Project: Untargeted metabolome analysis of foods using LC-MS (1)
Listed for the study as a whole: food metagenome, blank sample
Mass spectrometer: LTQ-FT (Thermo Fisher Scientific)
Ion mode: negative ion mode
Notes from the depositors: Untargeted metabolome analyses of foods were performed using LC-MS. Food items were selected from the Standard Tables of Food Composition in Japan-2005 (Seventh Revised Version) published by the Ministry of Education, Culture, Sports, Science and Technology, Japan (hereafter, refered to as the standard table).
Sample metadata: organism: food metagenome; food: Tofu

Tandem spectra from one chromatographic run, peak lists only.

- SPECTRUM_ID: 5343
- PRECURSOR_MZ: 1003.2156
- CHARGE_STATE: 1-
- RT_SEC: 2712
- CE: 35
m/z|height
986.1931|33
971.3896|94
958.6310|999
942.2617|62
928.6447|40
917.1074|77
914.7759|558
752.4514|207
710.7817|612
629.1558|51
619.4315|36
500.3478|142
499.0286|93
456.8137|674
455.8679|180
356.3516|32
337.1464|62
//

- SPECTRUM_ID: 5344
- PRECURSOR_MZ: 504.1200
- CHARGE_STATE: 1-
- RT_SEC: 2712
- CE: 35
m/z|height
458.2354|999
457.1650|180
254.0683|455
253.0646|386
//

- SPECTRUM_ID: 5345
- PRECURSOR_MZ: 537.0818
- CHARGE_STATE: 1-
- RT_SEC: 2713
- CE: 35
m/z|height
522.4933|234
520.5933|649
519.4635|322
507.4276|698
506.5431|137
501.4186|408
494.7739|324
457.5330|384
441.3687|111
407.2733|635
405.2897|999
286.2647|128
275.2374|374
272.9962|292
270.2676|86
268.1627|110
241.0692|198
196.0973|198
//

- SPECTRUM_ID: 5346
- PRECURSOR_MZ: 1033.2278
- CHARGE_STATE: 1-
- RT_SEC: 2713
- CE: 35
m/z|height
998.0787|480
990.9768|328
972.5378|999
961.7174|801
878.1654|304
741.0757|751
485.3373|395
419.2440|416
//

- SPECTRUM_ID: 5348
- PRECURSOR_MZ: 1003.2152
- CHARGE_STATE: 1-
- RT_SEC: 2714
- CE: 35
m/z|height
985.4164|999
984.4292|276
//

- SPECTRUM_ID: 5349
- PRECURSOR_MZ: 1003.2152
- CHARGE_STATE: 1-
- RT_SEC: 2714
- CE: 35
m/z|height
986.7167|253
985.4626|168
959.8495|999
958.5232|894
942.8784|78
932.8370|298
927.4523|534
918.3125|549
917.2926|599
916.0458|365
914.8722|301
900.1771|125
889.5817|184
884.2823|85
753.7947|199
752.8541|195
751.4928|198
712.1066|162
711.3270|92
710.4835|515
654.2703|85
653.2417|118
643.7419|65
629.4930|230
516.4701|96
500.7688|98
457.5133|74
456.8991|415
456.0549|364
397.1330|168
337.1684|172
295.0259|112
//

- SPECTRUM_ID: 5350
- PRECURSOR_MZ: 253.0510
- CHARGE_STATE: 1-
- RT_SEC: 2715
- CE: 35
m/z|height
251.0921|49
226.1345|148
225.1157|968
224.0923|999
223.2453|123
211.2072|84
209.9949|94
209.1475|838
208.1854|275
198.0747|92
197.0368|325
195.8589|84
195.0310|53
182.9219|46
181.1010|55
180.1495|103
169.1819|74
166.9881|73
165.2003|31
134.8690|76
132.9766|65
//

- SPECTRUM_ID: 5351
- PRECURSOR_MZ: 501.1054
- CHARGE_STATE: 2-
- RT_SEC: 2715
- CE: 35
m/z|height
457.1806|999
253.0662|659
//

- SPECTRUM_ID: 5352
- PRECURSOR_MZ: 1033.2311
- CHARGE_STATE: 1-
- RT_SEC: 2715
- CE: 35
m/z|height
993.1873|933
947.1991|306
885.6460|306
879.4032|261
669.4716|831
606.4452|545
489.1443|999
447.4204|639
322.9213|437
//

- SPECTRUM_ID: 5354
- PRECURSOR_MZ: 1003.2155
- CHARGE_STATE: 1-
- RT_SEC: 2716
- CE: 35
m/z|height
985.4274|117
917.4370|999
533.3306|259
457.0618|174
367.0901|524
//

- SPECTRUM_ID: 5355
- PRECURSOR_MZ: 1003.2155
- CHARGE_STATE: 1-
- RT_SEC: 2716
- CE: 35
m/z|height
986.3748|64
974.7220|42
960.2642|36
959.5222|999
958.0620|163
942.2859|87
927.3201|102
916.1387|121
906.1079|105
900.1086|48
874.6603|68
753.6165|139
752.9802|60
711.5605|452
710.9173|440
563.5871|61
554.3250|156
551.4244|57
457.7213|143
456.4464|230
455.7599|45
367.3034|52
295.8802|97
//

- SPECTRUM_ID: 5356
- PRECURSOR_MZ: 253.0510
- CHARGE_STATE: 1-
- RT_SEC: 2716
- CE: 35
m/z|height
225.9707|237
225.1181|789
224.0557|965
211.1375|105
210.2473|173
209.1346|999
208.1247|205
207.2467|53
198.0864|93
197.0819|343
196.2248|88
185.0386|59
181.1844|275
180.0325|66
169.1552|82
166.9800|126
135.0326|207
132.8698|36
116.9729|62
//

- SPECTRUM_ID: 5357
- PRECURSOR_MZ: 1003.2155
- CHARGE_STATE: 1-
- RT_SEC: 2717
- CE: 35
m/z|height
986.0271|497
975.3286|43
973.5128|117
965.8003|372
943.4491|454
843.5446|229
751.2191|96
723.3672|192
645.4593|70
606.8620|300
573.5278|262
532.8422|106
505.5713|999
//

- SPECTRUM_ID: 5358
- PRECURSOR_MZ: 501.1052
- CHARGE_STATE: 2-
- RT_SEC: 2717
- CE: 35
m/z|height
457.1484|999
253.0599|670
//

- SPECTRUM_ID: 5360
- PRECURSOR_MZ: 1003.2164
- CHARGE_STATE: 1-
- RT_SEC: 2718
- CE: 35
m/z|height
987.6860|999
985.8844|961
961.5944|419
894.4728|276
861.5709|100
762.7301|149
753.0988|78
635.9020|242
573.3813|651
//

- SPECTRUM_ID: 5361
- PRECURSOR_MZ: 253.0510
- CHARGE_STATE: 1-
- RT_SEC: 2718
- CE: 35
m/z|height
226.2596|168
225.1786|619
224.0465|999
223.1603|98
210.0083|99
209.1222|630
208.0193|70
197.0909|302
196.0822|81
184.9557|51
182.0460|50
181.0785|46
179.8599|124
153.1798|51
134.9690|179
116.9676|35
//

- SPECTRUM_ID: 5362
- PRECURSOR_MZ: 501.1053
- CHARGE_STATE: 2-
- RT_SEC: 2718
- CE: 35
m/z|height
457.1895|999
253.0204|636
//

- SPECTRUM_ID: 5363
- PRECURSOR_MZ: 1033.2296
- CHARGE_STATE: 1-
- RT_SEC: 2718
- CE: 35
m/z|height
1017.7930|216
1004.7490|736
989.1676|248
945.5330|999
875.8505|234
603.0812|525
549.6227|586
519.5195|586
489.4492|602
//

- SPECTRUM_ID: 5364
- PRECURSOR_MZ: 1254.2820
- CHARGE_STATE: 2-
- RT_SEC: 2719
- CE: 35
m/z|height
1998.1111|690
1996.9567|990
1995.1824|246
1986.8051|194
1983.6595|76
1914.5023|205
1909.7360|860
1878.6591|499
1877.0887|182
1236.8405|999
1230.6437|574
1224.8167|719
1193.0293|361
1188.3883|531
983.8177|107
944.4235|214
640.8057|380
613.6296|221
594.9124|75
553.1560|513
//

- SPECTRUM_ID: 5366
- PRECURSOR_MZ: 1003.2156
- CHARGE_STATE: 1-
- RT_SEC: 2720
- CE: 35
m/z|height
987.7096|115
986.0437|594
973.3203|873
972.4832|999
960.7296|800
943.7455|545
919.1774|178
918.2921|300
865.9238|115
843.4607|500
794.1825|125
763.4266|115
712.8994|210
711.9491|751
710.5844|558
678.4888|188
588.1013|136
520.3369|429
505.5684|125
503.5162|155
494.2197|205
458.7791|303
456.8162|638
//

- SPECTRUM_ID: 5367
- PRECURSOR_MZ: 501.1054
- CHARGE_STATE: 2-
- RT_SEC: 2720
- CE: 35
m/z|height
481.7079|68
442.3152|36
381.1584|47
369.1528|451
339.2336|999
337.4440|36
297.1170|49
295.0882|90
187.0759|68
184.9321|77
//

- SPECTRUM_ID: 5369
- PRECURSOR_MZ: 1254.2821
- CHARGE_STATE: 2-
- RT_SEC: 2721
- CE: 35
m/z|height
1986.4524|999
1210.4897|32
//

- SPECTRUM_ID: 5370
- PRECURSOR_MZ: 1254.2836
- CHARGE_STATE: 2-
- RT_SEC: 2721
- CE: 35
m/z|height
1999.5040|939
1987.3173|61
1985.5134|999
1965.6727|730
1947.8274|38
1938.7889|125
1236.6750|294
1235.7991|699
1205.7803|226
1173.6694|176
1116.3130|75
1051.7336|61
1005.8982|193
883.5599|71
594.5709|45
450.2963|162
//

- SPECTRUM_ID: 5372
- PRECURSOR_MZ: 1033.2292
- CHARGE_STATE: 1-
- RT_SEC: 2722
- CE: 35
m/z|height
1012.8015|123
1004.0529|244
988.6056|999
987.2078|146
973.3114|363
967.0249|137
917.4722|331
901.4321|131
896.6703|168
787.6082|216
740.7635|209
493.6538|368
//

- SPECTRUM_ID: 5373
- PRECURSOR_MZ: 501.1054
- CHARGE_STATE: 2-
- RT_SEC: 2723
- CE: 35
m/z|height
485.2380|80
483.4335|63
482.3608|276
438.8822|139
429.0700|55
427.1107|82
398.5371|152
369.1694|216
339.2372|999
283.2459|131
279.1940|61
277.2254|64
267.3354|129
168.9482|30
148.9065|34
//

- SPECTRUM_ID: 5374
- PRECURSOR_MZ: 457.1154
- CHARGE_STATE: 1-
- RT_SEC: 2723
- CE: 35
m/z|height
397.1986|51
325.1689|31
295.1642|95
254.1437|174
253.0636|999
252.0574|638
//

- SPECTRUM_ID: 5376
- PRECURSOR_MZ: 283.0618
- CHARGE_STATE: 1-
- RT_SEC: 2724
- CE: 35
m/z|height
268.0784|999
//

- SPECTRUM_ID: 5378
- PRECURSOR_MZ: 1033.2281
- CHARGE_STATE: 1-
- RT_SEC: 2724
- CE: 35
m/z|height
988.5371|999
971.2830|69
851.6493|40
782.4563|86
741.1771|133
740.4877|178
663.0371|200
456.5084|91
295.1201|61
//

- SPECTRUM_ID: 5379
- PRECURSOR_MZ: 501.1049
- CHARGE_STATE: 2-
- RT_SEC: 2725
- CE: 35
m/z|height
483.3040|278
471.4830|419
470.1422|687
441.2429|175
405.0424|108
396.7107|278
395.1256|279
382.5187|166
381.0402|194
379.0776|291
369.3158|483
357.4712|104
339.1143|999
338.1412|976
320.3613|258
297.0787|208
293.1014|104
179.1927|167
153.0014|114
//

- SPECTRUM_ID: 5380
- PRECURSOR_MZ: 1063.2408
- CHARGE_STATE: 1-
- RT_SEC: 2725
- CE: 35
m/z|height
1031.8782|318
1026.3938|160
961.6062|259
960.8168|311
924.6250|188
919.3561|607
915.6510|290
884.5121|268
852.8740|242
792.3948|361
717.5186|999
561.5245|147
455.2199|297
328.8719|156
//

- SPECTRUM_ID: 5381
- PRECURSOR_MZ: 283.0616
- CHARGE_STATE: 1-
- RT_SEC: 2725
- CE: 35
m/z|height
268.0598|999
//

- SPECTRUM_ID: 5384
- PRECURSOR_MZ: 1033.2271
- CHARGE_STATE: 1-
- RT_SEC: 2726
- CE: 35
m/z|height
1015.5881|143
1013.1549|81
1003.7122|114
991.1899|38
988.6079|999
946.9988|97
944.7817|350
938.4119|36
905.8099|85
771.3341|61
763.3092|74
740.6474|259
739.7911|98
531.4548|56
486.9560|49
456.9823|52
456.0924|34
325.1023|67
304.9547|44
//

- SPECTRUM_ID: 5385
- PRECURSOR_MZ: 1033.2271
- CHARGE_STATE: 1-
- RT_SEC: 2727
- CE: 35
m/z|height
1004.4779|191
990.1930|116
989.5555|999
988.6864|546
946.1163|125
846.1205|71
842.3267|44
763.5286|45
741.4620|427
687.0854|83
539.3728|33
538.3920|90
521.3943|79
456.4544|255
325.2907|176
309.2736|58
//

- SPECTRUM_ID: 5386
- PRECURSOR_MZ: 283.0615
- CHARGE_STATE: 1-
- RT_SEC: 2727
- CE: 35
m/z|height
268.0509|999
//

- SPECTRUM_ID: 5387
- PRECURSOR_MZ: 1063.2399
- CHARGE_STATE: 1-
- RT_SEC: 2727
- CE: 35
m/z|height
1044.3077|559
1043.0220|218
1027.0403|354
1018.4507|571
1001.3795|235
919.2720|252
914.8927|487
783.5896|321
770.7488|509
603.7347|999
595.7179|282
531.2230|201
//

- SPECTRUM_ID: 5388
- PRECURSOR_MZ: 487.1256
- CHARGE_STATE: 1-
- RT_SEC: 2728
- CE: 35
m/z|height
472.1746|98
427.1659|45
325.0950|218
310.0670|36
283.1919|427
282.1117|999
268.1406|137
267.0256|89
//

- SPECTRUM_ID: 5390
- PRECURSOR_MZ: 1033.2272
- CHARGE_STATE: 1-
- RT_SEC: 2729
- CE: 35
m/z|height
1012.1128|999
990.4922|134
989.6396|871
988.5149|767
986.2091|117
740.9145|264
458.3984|143
456.2756|83
367.2191|185
339.1000|135
303.8858|268
293.8879|177
//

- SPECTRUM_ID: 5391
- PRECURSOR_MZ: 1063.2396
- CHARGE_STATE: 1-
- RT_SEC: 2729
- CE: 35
m/z|height
1045.7118|330
1019.4176|999
937.1373|304
919.5057|351
900.9445|293
669.6190|255
//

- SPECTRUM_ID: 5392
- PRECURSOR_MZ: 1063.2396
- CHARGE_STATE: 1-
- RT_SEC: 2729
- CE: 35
m/z|height
1045.3818|397
1032.2429|779
1019.4780|834
997.2334|697
962.2168|592
957.4708|541
920.4260|545
889.7421|476
860.5187|620
793.0892|205
736.5210|999
//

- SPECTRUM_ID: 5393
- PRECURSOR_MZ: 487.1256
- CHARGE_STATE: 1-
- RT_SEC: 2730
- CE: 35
m/z|height
472.3131|83
427.2863|49
355.3064|30
325.1126|209
309.9840|48
283.1773|538
282.0804|999
268.1140|150
267.0894|94
//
